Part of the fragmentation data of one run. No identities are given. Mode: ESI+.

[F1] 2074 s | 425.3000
dominant (50-100%) | 369.347
intermediate (15-50%) | 407.456	341.281	99.120	140.157
minor (0-15%) | 155.178	219.167	313.282	156.161	100.101

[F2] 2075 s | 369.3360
dominant (50-100%) | 85.058	243.185	267.317
intermediate (15-50%) | 313.192	149.154
minor (0-15%) | 340.388	283.317

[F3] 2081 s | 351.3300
dominant (50-100%) | 281.350	225.225	123.125	197.238	151.199	137.176
intermediate (15-50%) | 111.130	332.706	139.090	169.204

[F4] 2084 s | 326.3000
dominant (50-100%) | 97.119	137.090	309.367
intermediate (15-50%) | 153.178	151.174	95.095	140.178	116.149
minor (0-15%) | 285.863	155.139

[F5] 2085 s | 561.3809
dominant (50-100%) | 543.629
intermediate (15-50%) | 516.542	542.654	505.573	503.586
minor (0-15%) | 501.599	525.774	515.506	544.548	529.686

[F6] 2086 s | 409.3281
dominant (50-100%) | 353.379
intermediate (15-50%) | 391.469
minor (0-15%) | 123.151

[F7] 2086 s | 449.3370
dominant (50-100%) | 389.467	393.364
intermediate (15-50%) | 391.457	432.471	123.027	421.424	109.047	375.464	349.426	347.393

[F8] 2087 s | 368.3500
dominant (50-100%) | 111.084	311.278	297.283
intermediate (15-50%) | 337.409	127.119	339.282	163.160	250.946	341.417	133.163

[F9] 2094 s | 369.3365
dominant (50-100%) | 259.252
intermediate (15-50%) | 329.284	241.224	129.066	147.085
minor (0-15%) | 354.072	203.242	111.126	355.239

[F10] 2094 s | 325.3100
dominant (50-100%) | 325.307
intermediate (15-50%) | 307.299
minor (0-15%) | 95.086	109.101	97.101	123.117	111.117	275.274	135.117	149.132

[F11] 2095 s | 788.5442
dominant (50-100%) | 603.709	770.691
intermediate (15-50%) | 184.095	754.718
minor (0-15%) | 752.786	676.787	771.746

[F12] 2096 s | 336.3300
dominant (50-100%) | 156.195	109.069	277.333	175.205	142.187	320.658	294.339
intermediate (15-50%) | 137.180	185.066

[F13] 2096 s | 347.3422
dominant (50-100%) | 291.288	245.303
intermediate (15-50%) | 135.121	151.165	189.157	125.163
minor (0-15%) | 273.341	109.140	319.263	84.979

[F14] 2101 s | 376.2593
dominant (50-100%) | 293.338
intermediate (15-50%) | 357.759	331.380	302.351	138.167
minor (0-15%) | 195.187	334.672	263.262	294.241

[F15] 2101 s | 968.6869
dominant (50-100%) | 227.200	283.263	171.138
minor (0-15%) | 255.232	199.169

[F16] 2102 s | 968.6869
dominant (50-100%) | 283.336	227.221
intermediate (15-50%) | 951.848	255.263
minor (0-15%) | 950.889	855.973	227.912	883.833	908.445	950.115

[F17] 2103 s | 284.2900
dominant (50-100%) | 224.283	202.258
intermediate (15-50%) | 166.029	240.260	225.217	200.252	180.851	207.806
minor (0-15%) | 175.206	178.073

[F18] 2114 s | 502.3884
dominant (50-100%) | 485.562
minor (0-15%) | 484.763	486.238

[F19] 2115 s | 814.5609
dominant (50-100%) | 629.774	796.778
intermediate (15-50%) | 702.753	780.904	797.800	184.166
minor (0-15%) | 755.827	673.810	778.897	716.813

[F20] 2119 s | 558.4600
dominant (50-100%) | 540.648
intermediate (15-50%) | 541.578
minor (0-15%) | 502.564	539.699	523.554	501.905

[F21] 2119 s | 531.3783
dominant (50-100%) | 377.188	419.198	433.250
intermediate (15-50%) | 475.260
minor (0-15%) | 489.312	227.083	363.136	321.124	269.093

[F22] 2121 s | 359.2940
dominant (50-100%) | 149.141	215.248	191.247	233.290
intermediate (15-50%) | 259.277	201.206	303.357	217.265	247.285	135.125

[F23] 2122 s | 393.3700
dominant (50-100%) | 376.438
intermediate (15-50%) | 337.409
minor (0-15%) | 151.173	123.143	165.201	336.387	207.225	263.112	149.156	111.122

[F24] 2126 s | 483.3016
dominant (50-100%) | 427.432
minor (0-15%) | 465.570

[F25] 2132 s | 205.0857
dominant (50-100%) | 123.109	164.162	203.201	121.156	147.162
intermediate (15-50%) | 124.986	188.240	145.112	199.785
minor (0-15%) | 89.925

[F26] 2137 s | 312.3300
dominant (50-100%) | 267.780	295.304	254.302	233.873
intermediate (15-50%) | 125.165	113.126	172.213	256.249	255.278	109.127

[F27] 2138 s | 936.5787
dominant (50-100%) | 918.836
intermediate (15-50%) | 823.949	912.006	673.961	851.901	893.296	917.693	877.807	849.699	833.708

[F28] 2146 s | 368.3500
dominant (50-100%) | 298.310
intermediate (15-50%) | 350.341	282.315	310.310	340.357
minor (0-15%) | 97.101	280.300	112.075	123.117	109.101

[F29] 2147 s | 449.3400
dominant (50-100%) | 392.703	375.651	403.653	165.173	191.243
intermediate (15-50%) | 406.656	333.353	433.315	402.699

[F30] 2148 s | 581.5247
dominant (50-100%) | 563.697	564.684
intermediate (15-50%) | 525.506	523.622	562.728	521.683	536.652	545.612
minor (0-15%) | 507.613	535.715

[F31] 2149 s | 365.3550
dominant (50-100%) | 309.354	151.165
intermediate (15-50%) | 305.343	333.371	221.257	111.133	225.245	137.093	211.252	125.144

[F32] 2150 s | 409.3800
dominant (50-100%) | 391.478
intermediate (15-50%) | 353.362	364.449
minor (0-15%) | 335.395	377.458	123.091	171.182	109.132	165.138	169.124

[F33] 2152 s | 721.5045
dominant (50-100%) | 703.719	184.100
intermediate (15-50%) | 663.725	609.663	702.771	623.736	661.737	704.642	633.675	589.730

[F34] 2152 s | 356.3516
dominant (50-100%) | 338.342	300.326
intermediate (15-50%) | 328.357
minor (0-15%) | 310.347	212.237	184.206	326.341	296.331	282.315	100.076

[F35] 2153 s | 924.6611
dominant (50-100%) | 227.200
intermediate (15-50%) | 283.263	171.138

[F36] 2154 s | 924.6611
dominant (50-100%) | 227.224
intermediate (15-50%) | 283.298	907.845
minor (0-15%) | 906.689

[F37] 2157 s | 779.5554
dominant (50-100%) | 719.876	761.487	721.723
intermediate (15-50%) | 681.938	664.728	703.830	720.778	762.770	594.794	638.718

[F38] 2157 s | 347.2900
dominant (50-100%) | 329.407	149.136	135.064	203.186	175.127
intermediate (15-50%) | 217.236	245.219	205.234	123.129	233.273

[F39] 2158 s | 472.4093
dominant (50-100%) | 455.521	248.251	416.433
intermediate (15-50%) | 453.701	437.651	426.666
minor (0-15%) | 440.431	413.719	384.691	356.342

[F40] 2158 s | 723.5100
dominant (50-100%) | 625.514	603.534	184.073
intermediate (15-50%) | 146.981	120.966	459.413	517.458	185.078
minor (0-15%) | 313.163	218.806

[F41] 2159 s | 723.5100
dominant (50-100%) | 625.825	705.752	629.837
intermediate (15-50%) | 706.749	663.786	664.740	704.854	599.821	667.082	649.850

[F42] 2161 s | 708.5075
dominant (50-100%) | 551.328	495.265
intermediate (15-50%) | 184.073	607.391	439.203

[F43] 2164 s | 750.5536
dominant (50-100%) | 184.073
intermediate (15-50%) | 551.324
minor (0-15%) | 255.231	185.077	227.198	495.271	323.224	341.236	383.128	365.927

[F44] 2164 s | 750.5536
dominant (50-100%) | 663.778	732.931
intermediate (15-50%) | 652.829	663.101	690.697	692.837
minor (0-15%) | 691.688	732.205	626.738	705.596

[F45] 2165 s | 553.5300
dominant (50-100%) | 441.204	497.260	440.202
intermediate (15-50%) | 140.143	497.319	296.332	441.254	323.340	385.151
minor (0-15%) | 149.063

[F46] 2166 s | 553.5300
dominant (50-100%) | 497.522	535.501
intermediate (15-50%) | 496.677	536.623
minor (0-15%) | 495.654	493.572	498.256	479.523	507.806	440.330

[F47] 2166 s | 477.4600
dominant (50-100%) | 151.145
intermediate (15-50%) | 109.116	460.490	421.449	364.389	137.156	191.211	165.131	365.369
minor (0-15%) | 419.500

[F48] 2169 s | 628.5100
dominant (50-100%) | 610.746	542.663
intermediate (15-50%) | 517.714	473.701	598.691	543.712	613.732	431.515
minor (0-15%) | 501.668	474.662

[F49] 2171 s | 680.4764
dominant (50-100%) | 624.535
intermediate (15-50%) | 662.621	663.674	623.557	620.883
minor (0-15%) | 617.741	622.760	619.988	635.734	625.301

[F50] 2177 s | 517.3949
dominant (50-100%) | 431.474
intermediate (15-50%) | 487.536	364.395	461.463
minor (0-15%) | 499.515	363.398	390.445	430.690

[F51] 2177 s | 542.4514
dominant (50-100%) | 542.453	456.393
intermediate (15-50%) | 499.399	413.338
minor (0-15%) | 387.322	469.401	385.307	471.366	430.329	441.370

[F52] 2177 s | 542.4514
dominant (50-100%) | 456.517
intermediate (15-50%) | 499.572	486.515	512.588	524.581
minor (0-15%) | 469.480	413.449	441.531	525.512

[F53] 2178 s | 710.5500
dominant (50-100%) | 629.521	553.334	609.397
intermediate (15-50%) | 552.331	608.394	496.268	497.274
minor (0-15%) | 184.073	517.396	665.455

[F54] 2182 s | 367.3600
dominant (50-100%) | 111.131	123.158	181.231
intermediate (15-50%) | 157.173	350.284	129.151	205.201	153.144	139.155	255.317

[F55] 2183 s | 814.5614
dominant (50-100%) | 629.818	796.872
intermediate (15-50%) | 780.915	755.724	673.849	184.142	754.931	778.805
minor (0-15%) | 695.430	655.739

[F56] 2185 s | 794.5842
dominant (50-100%) | 184.073
intermediate (15-50%) | 653.473
minor (0-15%) | 227.200	611.461	255.231	709.419	164.008	635.463	283.266	751.446

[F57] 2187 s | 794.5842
dominant (50-100%) | 776.763	735.781
intermediate (15-50%) | 653.713	786.297	751.787	777.846	760.768	692.638	671.821	758.710

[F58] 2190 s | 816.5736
dominant (50-100%) | 631.837	798.775	782.853
intermediate (15-50%) | 675.838	685.684	799.797
minor (0-15%) | 704.863	630.797	780.847	283.348

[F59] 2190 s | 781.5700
dominant (50-100%) | 184.073
intermediate (15-50%) | 118.123
minor (0-15%) | 146.982	185.077	598.488

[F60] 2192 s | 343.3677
dominant (50-100%) | 325.400
intermediate (15-50%) | 298.176	243.248
minor (0-15%) | 326.377	272.754

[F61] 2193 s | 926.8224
dominant (50-100%) | 667.760	908.906
intermediate (15-50%) | 814.848	841.589	806.713	909.846	631.725	666.862	742.019
minor (0-15%) | 842.799

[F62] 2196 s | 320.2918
dominant (50-100%) | 320.294
intermediate (15-50%) | 164.118
minor (0-15%) | 109.101	95.086	123.117	264.219	137.131	248.139	95.910	273.817

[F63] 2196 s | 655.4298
dominant (50-100%) | 637.700	597.449	636.731
intermediate (15-50%) | 599.590	595.689	638.632	598.763	543.844	581.633	610.569

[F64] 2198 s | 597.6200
dominant (50-100%) | 579.583
intermediate (15-50%) | 489.506	505.530
minor (0-15%) | 487.552	541.452	580.714	301.151	341.330	251.226	475.539

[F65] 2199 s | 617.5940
dominant (50-100%) | 599.748	600.626	505.509	561.442
intermediate (15-50%) | 572.570	562.197	559.755
minor (0-15%) | 581.703	557.685	571.707

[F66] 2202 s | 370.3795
dominant (50-100%) | 353.412	329.091
intermediate (15-50%) | 317.387	123.121	311.302	342.390	243.304	195.191	285.181
minor (0-15%) | 124.121

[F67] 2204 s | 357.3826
dominant (50-100%) | 341.304
intermediate (15-50%) | 299.271	314.331	300.037	323.282
minor (0-15%) | 314.985	241.301	191.248	231.285	271.249

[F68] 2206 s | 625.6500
dominant (50-100%) | 565.631
intermediate (15-50%) | 607.657	569.352	551.642	567.520
minor (0-15%) | 608.579	339.364	540.655	580.632	593.737

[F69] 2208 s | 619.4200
dominant (50-100%) | 601.678
intermediate (15-50%) | 561.643	563.010	559.686
minor (0-15%) | 602.745	506.549	600.758	573.562	560.772	541.791

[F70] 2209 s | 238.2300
dominant (50-100%) | 139.154	124.127	138.146
intermediate (15-50%) | 195.168	126.162	196.174
minor (0-15%) | 113.123	124.863

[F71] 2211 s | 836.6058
dominant (50-100%) | 227.266
intermediate (15-50%) | 819.827
minor (0-15%) | 227.927	777.787	819.041	487.537

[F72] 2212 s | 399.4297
dominant (50-100%) | 299.333
intermediate (15-50%) | 343.233	199.197	273.309
minor (0-15%) | 353.416	371.659	300.345	315.321	341.418

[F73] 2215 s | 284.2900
dominant (50-100%) | 266.276
intermediate (15-50%) | 267.323
minor (0-15%) | 242.283	225.236	226.188	155.145	252.304	230.046

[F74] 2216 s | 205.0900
dominant (50-100%) | 163.170
intermediate (15-50%) | 144.997	121.090
minor (0-15%) | 163.999	148.180	123.135	92.953	96.090	175.185	162.092

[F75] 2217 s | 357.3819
dominant (50-100%) | 338.740
intermediate (15-50%) | 115.077	104.123
minor (0-15%) | 269.258	283.327	285.850	314.274	227.250	200.009	132.008

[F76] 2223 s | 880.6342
dominant (50-100%) | 227.200
minor (0-15%) | 283.263	171.138

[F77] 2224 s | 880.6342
dominant (50-100%) | 227.264
intermediate (15-50%) | 283.349
minor (0-15%) | 863.797	862.867

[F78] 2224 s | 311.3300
dominant (50-100%) | 294.197	209.247	109.141	123.145
intermediate (15-50%) | 125.877	157.175	245.273	116.937	172.206	153.978

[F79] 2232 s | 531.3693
dominant (50-100%) | 513.475
minor (0-15%) | 457.407	475.401	486.550

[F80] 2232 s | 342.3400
dominant (50-100%) | 342.337
minor (0-15%) | 311.294	298.311	90.055	312.326	324.327	284.331	280.300

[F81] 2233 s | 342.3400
dominant (50-100%) | 284.351	300.689
intermediate (15-50%) | 216.880	316.069	292.743	327.315	299.831	287.961	168.052	267.794

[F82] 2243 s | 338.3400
dominant (50-100%) | 152.108	109.137	292.679	94.968
intermediate (15-50%) | 194.222	283.214	163.125	213.220	206.853	163.988

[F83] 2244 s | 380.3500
dominant (50-100%) | 353.254
intermediate (15-50%) | 338.698
minor (0-15%) | 335.393	323.788	152.158	151.145	114.086	224.109	110.144

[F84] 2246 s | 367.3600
dominant (50-100%) | 349.427
minor (0-15%) | 191.222	123.145	149.188	297.357	163.207	205.250	350.369	153.105

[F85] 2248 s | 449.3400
dominant (50-100%) | 432.470	393.427	403.679	123.121
intermediate (15-50%) | 109.087	347.374	405.492	309.383	392.677	337.330

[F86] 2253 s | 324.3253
dominant (50-100%) | 288.718	109.144	153.095	294.309	137.128	142.046	207.043
intermediate (15-50%) | 268.954

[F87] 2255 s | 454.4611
dominant (50-100%) | 436.526	437.499
intermediate (15-50%) | 169.081
minor (0-15%) | 170.147	420.505	391.465	406.484	328.394

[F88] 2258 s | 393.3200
dominant (50-100%) | 309.258
intermediate (15-50%) | 253.195
minor (0-15%) | 365.320	109.101	123.117	337.252

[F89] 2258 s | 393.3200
dominant (50-100%) | 310.206	253.302
intermediate (15-50%) | 364.220	366.361	225.220	137.155	151.183	351.660	201.256
minor (0-15%) | 347.682

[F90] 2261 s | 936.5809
dominant (50-100%) | 918.639	849.827	823.828
intermediate (15-50%) | 673.771	876.199	900.685	878.777	863.104	816.799	851.728

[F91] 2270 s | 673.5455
dominant (50-100%) | 476.538	617.510
intermediate (15-50%) | 561.600	613.732
minor (0-15%) | 502.602	655.811	614.712	364.418	477.201	599.734

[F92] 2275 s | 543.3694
dominant (50-100%) | 487.456	525.589	498.453
intermediate (15-50%) | 524.643	485.527	526.533
minor (0-15%) | 486.531	377.459	497.482	483.510

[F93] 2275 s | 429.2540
dominant (50-100%) | 429.255
intermediate (15-50%) | 373.193
minor (0-15%) | 317.130	359.029	98.984	411.363	300.326	341.016	328.357	354.337

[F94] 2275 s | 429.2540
dominant (50-100%) | 373.316
intermediate (15-50%) | 411.490
minor (0-15%) | 341.143	319.103	372.695

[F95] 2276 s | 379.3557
dominant (50-100%) | 362.397	169.148	193.250	165.165	235.227	225.287	109.147
intermediate (15-50%) | 207.224	137.049	183.068

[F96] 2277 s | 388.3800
dominant (50-100%) | 371.366	143.074
intermediate (15-50%) | 125.030
minor (0-15%) | 369.691	343.237	304.307	99.123	95.069	353.304	165.215

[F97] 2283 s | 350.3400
dominant (50-100%) | 112.109
intermediate (15-50%) | 266.250	333.408	280.342	224.247	290.354	182.190
minor (0-15%) | 322.401	137.164	267.228

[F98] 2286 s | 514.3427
dominant (50-100%) | 458.390
intermediate (15-50%) | 402.341
minor (0-15%) | 459.083	496.574

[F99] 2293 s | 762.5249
dominant (50-100%) | 744.740
intermediate (15-50%) | 577.787
minor (0-15%) | 184.106	728.794	621.779	649.704	745.699	719.729

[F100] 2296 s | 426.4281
dominant (50-100%) | 370.364	409.485
intermediate (15-50%) | 366.448	369.384
minor (0-15%) | 127.149	396.472	211.262	258.256	183.191	352.435

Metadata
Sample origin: Homo sapiens
Acquired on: LTQ Orbitrap Velos
Run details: treatment: mock infection; method: lipidomics LC-MS/MS positive mode, HSS T3 column, LTQ Orbitrap Velos; time: 12 h; material: primary human airway epithelial cells
Title: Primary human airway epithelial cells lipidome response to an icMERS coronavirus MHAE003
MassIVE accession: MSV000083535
